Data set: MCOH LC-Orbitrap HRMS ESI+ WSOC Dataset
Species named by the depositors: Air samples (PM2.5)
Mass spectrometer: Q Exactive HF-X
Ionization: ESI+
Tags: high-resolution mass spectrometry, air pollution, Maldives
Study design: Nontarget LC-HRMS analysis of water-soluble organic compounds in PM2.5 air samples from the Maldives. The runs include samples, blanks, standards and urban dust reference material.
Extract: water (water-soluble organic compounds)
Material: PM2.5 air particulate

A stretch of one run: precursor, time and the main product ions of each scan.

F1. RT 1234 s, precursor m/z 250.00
227.1754 49
215.0403 14
149.0235 100
128.9536 52
128.0621 16
123.0805 14
121.1013 21
115.0543 26
114.0914 30
113.0346 15
109.1013 27
107.0868 20
105.0712 15
105.0461 20
97.1046 17
97.0682 16
96.0852 26
95.0899 34
95.0535 29
93.0742 18
91.0595 46
89.0658 15
85.1080 14
83.0931 28
81.0773 38
79.0591 31
77.0410 14
71.0856 28
69.0700 37
67.0544 28
65.0388 53
62.9819 57
59.0607 32
57.0702 48
55.0546 38
53.0389 25

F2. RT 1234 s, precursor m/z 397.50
338.3416 20
321.3152 13
303.3047 13
171.0140 14
170.0299 28
155.0190 15
153.0034 64
152.0194 61
149.1326 15
149.0234 28
144.0296 14
137.0085 100
135.1168 18
134.0088 24
133.0859 28
128.9535 18
121.1013 15
118.9980 45
114.0914 45
111.1169 22
109.1012 20
97.1045 37
96.0852 16
95.0899 27
89.0658 40
85.1080 26
83.0931 37
81.0773 30
79.0590 21
75.0284 40
71.0856 42
69.0700 47
67.0544 22
59.0606 50
57.0702 57
55.0546 55

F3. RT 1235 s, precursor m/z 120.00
118.0863 21
114.0915 9
105.0712 9
105.0461 11
100.0792 100
98.9876 58
96.0488 8
95.0535 16
93.0742 7
91.0595 24
82.0726 7
81.0773 16
79.0591 27
78.9992 19
71.0493 9
70.0653 12
69.0700 24
69.0336 20
67.0544 22
65.0388 36
64.9274 12
62.9820 26
62.9293 25
60.0447 10
59.0732 27
59.0494 92
58.0654 41
58.0290 46
57.0338 6
56.0498 11
55.0546 37
55.0182 9
53.0390 16
53.0026 13
51.0233 9
50.0155 10

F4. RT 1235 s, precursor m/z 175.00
163.0390 65
149.0235 100
140.9910 33
138.9928 73
135.0441 39
133.0285 25
123.0805 19
121.0397 33
121.0285 54
115.0543 15
111.0441 16
109.0649 18
107.0868 17
105.0712 16
105.0461 23
105.0348 15
100.1156 30
95.0899 20
95.0535 34
93.0742 18
91.0595 35
83.0931 68
81.0773 33
79.0591 29
72.0445 26
69.0700 15
67.0544 20
65.0388 82
64.9274 29
63.0231 43
62.9820 30
62.9293 64
57.0702 15
55.0546 53
53.0390 24
51.0233 25

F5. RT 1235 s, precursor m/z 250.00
227.1755 46
149.0235 100
135.1169 15
128.9536 51
128.0621 14
123.0805 13
121.1013 20
115.0543 27
114.0915 30
113.0346 14
109.1013 24
107.0869 19
105.0712 16
105.0460 19
97.1046 15
97.0682 15
96.0852 28
95.0899 33
95.0535 28
93.0742 20
91.0595 47
89.0658 15
85.1080 14
83.0931 28
81.0773 36
79.0591 34
77.0410 13
71.0856 26
69.0700 35
67.0544 29
65.0388 51
62.9820 59
59.0607 35
57.0702 48
55.0546 39
53.0390 25

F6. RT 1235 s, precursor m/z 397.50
338.3416 17
177.1123 12
171.0140 15
170.0300 28
160.0244 14
155.0191 13
153.0034 70
152.0194 61
149.1326 13
149.0234 26
144.0296 15
137.0085 100
135.1168 16
134.0088 22
133.0860 30
128.9535 16
121.1013 13
118.9980 48
114.0914 39
111.1169 19
109.1012 17
97.1046 30
96.0852 15
95.0899 22
89.0658 42
85.1080 24
83.0931 30
81.0773 24
79.0591 19
75.0284 41
71.0856 39
69.0700 45
67.0544 20
59.0606 55
57.0702 52
55.0546 50

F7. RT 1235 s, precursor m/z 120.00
118.0863 17
114.0915 7
112.0393 6
105.0712 7
105.0460 10
100.0791 86
98.9876 56
96.0488 9
95.0535 15
93.0742 6
91.0595 22
82.0726 6
81.0773 15
79.0591 24
78.9992 19
71.0492 9
70.0652 11
69.0700 23
69.0336 18
67.0544 21
65.0388 36
64.9274 7
62.9819 24
62.9293 18
60.0447 10
59.0732 24
59.0494 100
58.0654 36
58.0290 47
56.0498 11
55.0546 35
55.0182 9
53.0390 15
53.0026 13
51.0233 9
50.0155 10

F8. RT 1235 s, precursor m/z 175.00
163.0390 70
149.0234 100
140.9910 47
138.9928 94
135.0441 41
133.0284 27
123.0805 22
121.0397 34
121.0285 56
111.0441 16
109.0649 23
107.0868 18
105.0712 20
105.0460 25
105.0348 16
100.1155 33
95.0899 22
95.0535 35
93.0742 23
91.0594 38
83.0931 76
81.0773 34
79.0591 31
73.0761 17
72.0445 31
69.0700 17
67.0544 20
65.0388 83
64.9274 34
63.0231 46
62.9819 34
62.9293 72
57.0702 17
55.0546 58
53.0389 26
51.0233 29

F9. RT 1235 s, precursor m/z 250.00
227.1754 47
215.0403 14
149.0234 100
135.1168 14
128.9535 48
128.0621 15
121.1013 20
115.0543 25
114.0914 27
113.0346 14
109.1012 21
109.0649 13
107.0868 20
105.0711 14
105.0460 17
97.1046 15
97.0682 15
96.0852 27
95.0899 36
95.0535 28
93.0742 19
91.0595 44
89.0658 15
85.1080 15
83.0931 27
81.0773 36
79.0591 33
71.0856 27
69.0700 33
67.0544 28
65.0387 46
62.9819 55
59.0607 32
57.0702 49
55.0546 36
53.0389 20

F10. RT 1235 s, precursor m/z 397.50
338.3417 13
177.1123 14
171.0140 14
170.0300 29
160.0245 16
155.0191 13
153.0034 65
152.0194 62
149.0235 25
144.0296 13
138.0078 10
137.0086 100
135.1169 10
134.0088 25
133.0860 31
128.9535 14
121.0136 11
118.9980 45
114.0914 34
111.1169 15
109.1012 13
97.1046 24
96.0852 11
95.0899 19
89.0658 44
85.1080 18
83.0931 26
81.0773 21
79.0591 16
75.0284 40
71.0856 34
69.0700 38
67.0544 16
59.0607 37
57.0702 46
55.0546 38

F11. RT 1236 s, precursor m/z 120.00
118.0864 16
114.0915 7
112.0394 5
105.0712 7
105.0461 9
100.0792 76
98.9876 44
96.0489 6
95.0535 13
93.0742 5
91.0595 20
82.0726 5
81.0773 13
79.0591 19
78.9992 15
71.0493 8
70.0653 8
69.0700 21
69.0337 16
67.0544 18
65.0388 28
64.9274 6
62.9820 20
62.9293 14
60.0447 10
59.0732 18
59.0494 100
58.0654 29
58.0290 35
56.0498 8
55.0546 30
55.0182 7
53.0390 12
53.0026 12
51.0233 7
50.0155 7

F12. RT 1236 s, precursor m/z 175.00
163.0390 73
149.0235 100
140.9910 44
138.9928 91
135.0441 42
133.0285 29
123.0805 24
121.0397 34
121.0286 58
111.0442 19
109.0649 21
107.0868 18
105.0712 20
105.0460 23
105.0349 17
100.1156 33
95.0899 21
95.0535 35
93.0742 22
91.0595 36
83.0931 79
81.0773 34
79.0591 31
73.0761 17
72.0445 33
67.0544 22
65.0388 86
64.9274 35
63.0231 46
62.9820 34
62.9293 73
57.0702 17
55.0546 58
53.0390 30
53.0026 15
51.0233 30
